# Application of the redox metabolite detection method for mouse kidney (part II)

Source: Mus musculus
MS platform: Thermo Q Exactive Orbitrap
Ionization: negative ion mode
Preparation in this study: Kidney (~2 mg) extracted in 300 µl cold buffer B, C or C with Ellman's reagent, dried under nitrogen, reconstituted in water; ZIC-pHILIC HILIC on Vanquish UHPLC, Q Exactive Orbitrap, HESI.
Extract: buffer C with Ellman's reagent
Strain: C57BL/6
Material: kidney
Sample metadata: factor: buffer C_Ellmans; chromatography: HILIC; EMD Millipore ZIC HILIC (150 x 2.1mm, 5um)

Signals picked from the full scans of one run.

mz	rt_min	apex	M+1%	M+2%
160.062	5.86	2.1e6	-	-
111.009	5.86	9.5e5	-	-
128.035	5.91	1.0e7	-	-
364.991	5.96	3.2e7	15	8
274.000	5.96	5.8e6	13	10
173.009	5.99	1.1e7	7	-
230.010	5.99	1.5e6	-	-
365.036	6.01	2.6e6	18	4
378.988	6.01	1.1e6	12	-
128.035	6.03	2.3e7	6	1
119.035	6.03	1.5e6	-	-
233.030	6.03	1.1e6	-	-
267.073	6.05	1.6e7	11	1
320.063	6.05	2.1e6	13	2
135.031	6.06	1.3e7	5	-
302.052	6.06	9.7e5	12	1
138.986	6.08	2.6e6	-	-
126.905	6.08	9.4e5	-	-
142.999	6.08	9.0e5	7	-
116.072	6.11	2.3e6	6	-
111.009	6.11	1.6e6	6	-
394.057	6.13	9.5e5	-	-
178.072	6.13	2.1e6	7	-
201.113	6.13	1.3e6	12	-
147.030	6.16	3.1e6	6	-
190.036	6.16	2.2e6	-	-
111.009	6.18	1.6e6	-	-
148.044	6.21	1.4e6	-	-
112.988	6.21	1.1e6	6	-
142.999	6.21	9.9e5	-	-
85.030	6.21	9.0e5	-	-
347.026	6.23	1.6e6	-	-
94.981	6.23	8.6e6	-	-
203.083	6.23	2.4e6	10	-
254.015	6.23	2.4e6	8	-
187.073	6.23	1.1e6	8	-
383.047	6.28	2.4e6	13	-
94.981	6.33	8.5e6	-	-
124.991	6.33	3.8e6	-	-
101.024	6.35	1.6e6	7	-
172.025	6.38	1.5e6	8	-
377.050	6.53	1.5e6	12	4
75.009	6.55	1.0e6	-	-
185.022	6.60	7.9e6	-	-
147.030	6.63	1.5e6	-	-
100.986	6.63	1.1e6	-	-
85.030	6.63	9.3e5	-	-
129.019	6.65	1.6e7	5	1
163.061	6.65	1.9e6	8	-
191.020	6.68	2.4e7	7	1
75.009	6.68	1.5e6	-	-
294.994	6.68	9.0e5	6	4
243.062	6.75	9.3e5	-	-
75.009	6.75	1.4e6	-	-
115.004	6.80	9.2e5	4	-
333.019	6.83	1.7e6	17	-
151.026	6.85	1.4e7	6	1
116.072	6.88	9.5e5	-	-
152.996	6.98	5.1e6	-	-
94.981	7.03	8.3e6	-	-
116.072	7.05	2.8e6	6	-
116.072	7.13	2.7e6	-	-
282.084	7.23	1.0e6	11	-
391.572	7.25	2.6e6	-	-
784.155	7.25	2.5e6	32	8
441.057	7.30	2.2e6	13	1
341.560	7.33	1.7e6	26	-
105.019	7.35	7.0e6	3	1
94.981	7.43	7.9e6	-	-
365.993	7.43	5.4e6	-	-
206.031	7.43	1.9e6	-	-
147.030	7.45	2.1e6	-	-
355.074	7.47	2.3e6	11	3
554.069	7.47	1.7e6	25	-
276.530	7.49	1.2e6	22	-
180.067	7.50	2.1e6	11	-
145.014	7.57	9.2e5	-	-
272.944	7.60	2.0e6	-	-
143.108	7.60	9.1e5	-	-
103.004	7.62	1.2e6	-	-
190.036	7.65	6.4e6	7	-
130.015	7.65	4.5e6	-	-
270.946	7.65	2.1e6	-	-
374.013	7.67	8.4e6	-	-
283.022	7.70	1.8e6	-	-
125.007	7.75	1.7e6	8	-
173.009	7.80	5.8e6	7	-
103.004	7.82	7.0e6	-	-
375.016	7.82	1.1e6	-	-
355.052	7.85	3.4e6	14	-
98.967	7.87	2.3e6	-	-
103.004	7.90	8.3e6	4	1
167.021	7.90	5.3e6	-	-
331.053	7.90	3.2e6	-	-
228.993	7.90	3.0e6	-	-
163.025	7.92	4.9e7	6	1
101.024	7.92	1.7e6	-	-
146.082	7.92	9.3e5	-	-
129.019	7.94	3.0e6	-	-
327.057	7.94	2.8e6	13	-
222.098	7.94	1.7e6	9	-
337.058	7.94	1.3e6	11	4
307.048	7.96	4.4e6	9	-
335.043	7.96	3.5e6	-	-
306.052	7.96	1.1e6	-	-
98.967	7.97	3.1e6	-	-
196.075	7.97	1.4e6	9	30
208.986	7.99	1.1e6	-	-
165.040	8.04	1.4e7	6	2
226.996	8.07	8.7e6	-	-
96.970	8.07	8.0e6	-	-
317.994	8.07	5.6e6	-	-
279.053	8.07	4.7e6	9	-
309.046	8.07	2.2e6	13	4
309.063	8.07	1.8e6	-	-
278.056	8.07	1.1e6	-	-
135.030	8.09	5.1e7	5	1
106.996	8.09	2.5e6	8	-
184.961	8.09	1.6e6	-	-
316.991	8.11	5.2e7	-	-
197.987	8.11	3.0e7	8	5
153.997	8.11	4.3e6	-	-
281.051	8.11	2.7e6	11	-
318.987	8.13	4.6e6	-	-
634.991	8.13	1.4e6	31	22
338.973	8.13	1.3e6	-	-
146.018	8.14	3.4e6	18	-
394.966	8.16	3.9e7	17	8
257.981	8.16	1.3e7	-	-
259.984	8.16	1.4e6	-	-
306.985	8.16	1.4e6	-	-
245.043	8.16	2.8e6	8	-
180.991	8.16	1.3e6	-	-
145.014	8.19	5.5e7	-	-
325.095	8.19	2.9e6	12	4
217.048	8.24	5.0e6	-	-
381.085	8.24	1.8e6	14	5
115.004	8.24	1.3e6	-	-
572.081	8.26	2.5e6	19	4
337.042	8.26	1.7e6	16	-
291.036	8.26	1.1e6	-	-
285.536	8.26	9.6e5	20	-
190.036	8.29	7.4e6	-	-
147.030	8.29	2.0e6	-	-
219.045	8.31	1.6e6	-	-
394.965	8.33	2.6e6	17	9
181.072	8.39	5.4e7	7	-
94.981	8.39	7.8e6	-	-
203.054	8.39	2.0e6	-	-
370.141	8.39	1.1e6	-	-
371.137	8.41	4.4e6	15	-
89.024	8.41	9.5e5	-	-
174.041	8.46	2.5e6	7	-
169.014	8.49	1.3e6	-	-
239.115	8.51	1.0e6	12	-
139.985	8.58	7.9e6	2	9
254.015	8.61	9.6e5	-	-
129.019	8.66	6.1e6	-	-
89.024	8.66	2.7e6	-	-
215.033	8.66	1.9e6	-	-
195.051	8.68	1.7e7	-	-
147.030	8.68	3.8e6	-	-
383.986	8.68	1.6e6	15	1
367.106	8.70	1.1e6	-	-
165.041	8.71	1.7e7	6	1
179.056	8.71	2.0e6	-	-
439.149	8.71	1.9e6	-	-
118.051	8.71	1.2e6	-	-
89.024	8.73	3.3e6	4	-
383.047	8.73	2.7e6	14	-
196.054	8.73	1.1e6	22	-
357.068	8.73	9.3e5	17	-
353.090	8.75	1.3e6	14	-
101.024	8.76	3.3e6	-	-
154.062	8.76	2.2e6	8	-
379.069	8.76	1.0e6	15	4
371.084	8.78	1.7e6	16	5
363.074	8.78	1.4e6	12	4
88.040	8.78	1.1e6	-	-
664.120	8.78	1.1e6	33	-
341.073	8.80	1.9e6	-	-
349.059	8.81	9.9e5	15	-
87.009	8.83	1.3e6	-	-
119.035	8.85	2.4e6	-	-
143.108	8.85	1.2e6	10	-
367.052	8.88	1.6e7	-	-
242.080	8.88	1.2e6	14	-
192.023	8.88	1.1e6	-	-
115.004	8.90	1.3e7	-	-
88.040	8.90	3.0e6	-	-
368.056	8.92	2.1e6	29	-
387.165	8.92	1.6e6	-	-
130.062	8.93	2.3e6	-	-
175.016	8.95	8.5e6	-	-
197.022	8.98	7.7e6	-	-
88.040	8.98	3.5e6	-	-
226.049	8.98	1.4e6	-	-
85.029	8.98	1.4e6	-	-
365.037	8.98	1.3e6	-	-
257.099	8.98	1.0e6	-	-
